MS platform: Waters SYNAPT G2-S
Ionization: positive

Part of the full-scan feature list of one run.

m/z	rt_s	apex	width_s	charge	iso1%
312.362	1151	1.1e3	223	-	-
374.341	1151	9.8e2	116	-	-
304.742	1151	7.7e2	185	-	-
585.289	1151	7.6e2	165	-	-
693.173	1151	7.0e2	75	-	-
790.582	1151	7.0e2	58	-	-
841.673	1151	6.3e2	63	-	-
431.082	1151	5.9e2	32	-	-
761.385	1151	5.4e2	24	-	-
116.071	1151	4.6e2	54	-	-
740.457	1155	8.8e2	29	-	-
732.544	1155	7.4e2	82	-	-
503.306	1155	6.7e2	165	-	-
808.737	1155	6.6e2	66	-	-
570.457	1155	6.3e2	42	-	-
760.580	1155	5.8e2	37	-	-
644.454	1155	5.6e2	58	-	-
801.639	1155	4.5e2	20	-	-
328.208	1158	8.8e2	87	-	-
207.186	1158	8.7e2	263	-	-
271.152	1158	6.7e2	140	-	-
759.562	1158	6.4e2	36	-	-
709.445	1158	6.0e2	71	-	-
212.201	1158	5.9e2	78	-	-
325.328	1158	4.9e2	65	-	-
687.444	1158	4.6e2	63	-	-
845.687	1163	1.1e3	107	-	-
193.146	1163	9.7e2	136	-	-
441.318	1163	8.9e2	41	-	-
362.368	1163	8.9e2	284	-	-
409.282	1163	8.8e2	46	-	-
792.663	1163	8.0e2	61	-	-
139.123	1167	1.5e3	131	-	-
706.139	1167	1.4e3	34	-	-
764.545	1167	1.0e3	70	-	-
526.429	1167	7.2e2	70	-	-
780.149	1172	2.3e3	156	1	79
838.228	1172	9.8e2	116	-	-
837.247	1172	9.5e2	61	-	-
824.759	1172	9.0e2	61	-	-
633.108	1172	8.2e2	70	-	-
457.271	1172	8.1e2	83	-	-
315.178	1172	7.8e2	173	-	-
305.186	1172	6.4e2	70	-	-
103.076	1172	6.2e2	132	-	-
678.473	1172	6.2e2	49	-	-
195.124	1172	4.7e2	37	-	-
154.123	1172	4.3e2	58	-	-
837.221	1175	1.0e3	22	-	-
843.691	1175	8.7e2	37	-	-
665.419	1175	7.4e2	41	-	-
685.437	1175	7.2e2	153	-	-
366.159	1175	6.4e2	37	-	-
632.116	1175	5.9e2	42	-	-
746.556	1175	5.3e2	49	-	-
302.745	1175	5.3e2	73	-	-
320.716	1180	1.3e3	185	-	-
843.680	1180	1.2e3	168	-	-
632.110	1180	1.0e3	99	-	-
786.607	1180	8.7e2	82	-	-
621.396	1180	8.3e2	165	-	-
110.072	1180	7.7e2	78	-	-
696.642	1180	7.2e2	49	-	-
320.297	1180	6.5e2	24	-	-
836.767	1180	5.3e2	29	-	-
181.134	1180	5.1e2	54	-	-
737.479	1180	4.9e2	32	-	-
537.480	1180	4.4e2	58	-	-
781.155	1184	1.6e3	29	-	-
250.190	1184	9.7e2	70	-	-
322.213	1184	9.1e2	41	-	-
710.209	1184	8.8e2	111	-	-
409.275	1184	8.6e2	29	-	-
137.046	1184	7.3e2	144	-	-
628.492	1184	5.5e2	66	-	-
262.179	1184	4.3e2	29	-	-
210.158	1187	1.4e3	152	-	-
439.194	1187	1.1e3	25	-	-
125.108	1187	1.1e3	104	-	-
600.467	1187	9.6e2	119	-	-
608.395	1187	7.0e2	58	-	-
221.138	1187	6.9e2	71	-	-
318.279	1187	6.4e2	165	-	-
355.219	1187	5.2e2	29	-	-
817.636	1187	4.8e2	37	-	-
609.389	1187	4.6e2	37	-	-
805.418	1187	4.3e2	24	-	-
363.309	1192	9.6e2	297	-	-
552.638	1192	8.8e2	87	-	-
489.313	1192	8.2e2	25	-	-
708.133	1192	7.6e2	78	-	-
483.173	1192	7.2e2	32	-	-
546.398	1192	6.4e2	87	-	-
709.124	1192	5.8e2	58	-	-
311.268	1192	5.7e2	37	-	-
143.119	1192	4.4e2	46	-	-
335.168	1192	4.3e2	41	-	-
402.358	1196	1.2e3	17	-	-
817.673	1196	9.6e2	63	-	-
371.326	1196	9.3e2	338	-	-
750.522	1196	8.9e2	61	-	-
787.590	1196	8.2e2	24	-	-
338.687	1196	6.9e2	153	-	-
188.127	1196	6.3e2	78	-	-
776.579	1196	6.2e2	66	-	-
760.566	1196	6.1e2	140	-	-
437.208	1196	5.2e2	24	-	-
813.602	1196	3.8e2	37	-	-
210.187	1201	9.7e2	95	-	-
454.603	1201	9.4e2	112	-	-
685.448	1201	7.6e2	32	-	-
789.630	1201	7.2e2	32	-	-
665.461	1201	5.8e2	61	-	-
693.451	1201	5.5e2	32	-	-
820.740	1201	5.1e2	49	-	-
711.209	1201	5.1e2	25	-	-
621.360	1201	4.5e2	24	-	-
637.465	1201	4.5e2	34	-	-
248.781	1201	3.9e2	32	-	-
631.113	1204	1.3e3	103	-	-
489.320	1204	1.1e3	29	-	-
607.391	1204	1.0e3	83	-	-
824.770	1204	7.9e2	66	-	-
375.209	1204	7.3e2	49	-	-
226.144	1204	6.4e2	70	-	-
326.963	1204	6.1e2	25	-	-
436.633	1204	5.7e2	58	-	-
796.738	1204	5.7e2	58	-	-
347.735	1204	5.6e2	37	-	-
584.473	1204	5.4e2	46	-	-
456.600	1204	5.1e2	66	-	-
343.312	1204	4.4e2	32	-	-
723.509	1209	1.7e3	194	-	-
322.713	1209	1.0e3	140	-	-
452.607	1209	8.5e2	199	-	-
468.581	1209	7.6e2	235	-	-
701.400	1209	7.1e2	32	-	-
703.413	1209	6.8e2	41	-	-
351.098	1209	6.4e2	61	-	-
227.200	1209	6.3e2	58	-	-
315.181	1209	5.3e2	34	-	-
311.242	1209	4.5e2	25	-	-
129.103	1213	1.2e3	70	-	-
707.120	1213	1.0e3	32	-	-
483.179	1213	8.6e2	161	-	-
393.208	1213	7.3e2	326	-	-
380.297	1213	7.1e2	29	-	-
717.363	1213	6.8e2	44	-	-
783.145	1213	6.7e2	82	-	-
238.180	1213	5.8e2	61	-	-
635.417	1213	5.3e2	58	-	-
801.639	1213	4.1e2	41	-	-
816.641	1216	1.1e3	297	-	-
831.667	1216	7.1e2	58	-	-
547.329	1216	6.6e2	83	-	-
307.044	1216	5.8e2	49	-	-
681.491	1216	5.7e2	49	-	-
688.513	1216	4.7e2	29	-	-
270.217	1216	3.8e2	73	-	-
763.206	1221	1.2e3	54	-	-
347.176	1221	8.6e2	78	-	-
814.627	1221	6.4e2	44	-	-
251.046	1221	5.9e2	41	-	-
441.320	1221	5.9e2	29	-	-
400.984	1221	5.3e2	34	-	-
703.495	1221	5.1e2	46	-	-
269.269	1221	4.8e2	29	-	-
813.616	1221	4.7e2	32	-	-
103.956	1221	4.6e2	71	-	-
262.179	1221	3.5e2	36	-	-
429.091	1225	1.5e3	49	-	-
170.129	1225	1.2e3	58	-	-
246.183	1225	1.0e3	37	-	-
829.656	1225	9.7e2	22	-	-
246.784	1225	8.6e2	219	-	-
335.123	1225	6.4e2	44	-	-
709.437	1225	4.7e2	29	-	-
836.248	1229	1.3e3	29	-	-
640.589	1229	9.0e2	75	-	-
759.558	1229	6.5e2	25	-	-
269.265	1229	6.2e2	83	-	-
818.672	1229	6.0e2	20	-	-
389.397	1229	6.0e2	37	-	-
801.624	1229	5.6e2	29	-	-
437.312	1229	4.6e2	87	-	-
481.623	1229	4.6e2	34	-	-
181.157	1229	4.0e2	54	-	-
325.212	1229	3.9e2	20	-	-
119.089	1233	6.4e2	58	-	-
516.540	1233	6.4e2	100	-	-
437.234	1233	5.8e2	73	-	-
846.647	1233	5.6e2	46	-	-
413.257	1233	4.2e2	29	-	-
761.386	1238	1.0e3	136	-	-
320.294	1238	8.5e2	178	-	-
731.129	1238	7.1e2	120	-	-
213.847	1238	7.0e2	165	-	-
470.577	1238	7.0e2	182	-	-
658.507	1238	6.6e2	34	-	-
635.411	1238	6.4e2	71	-	-
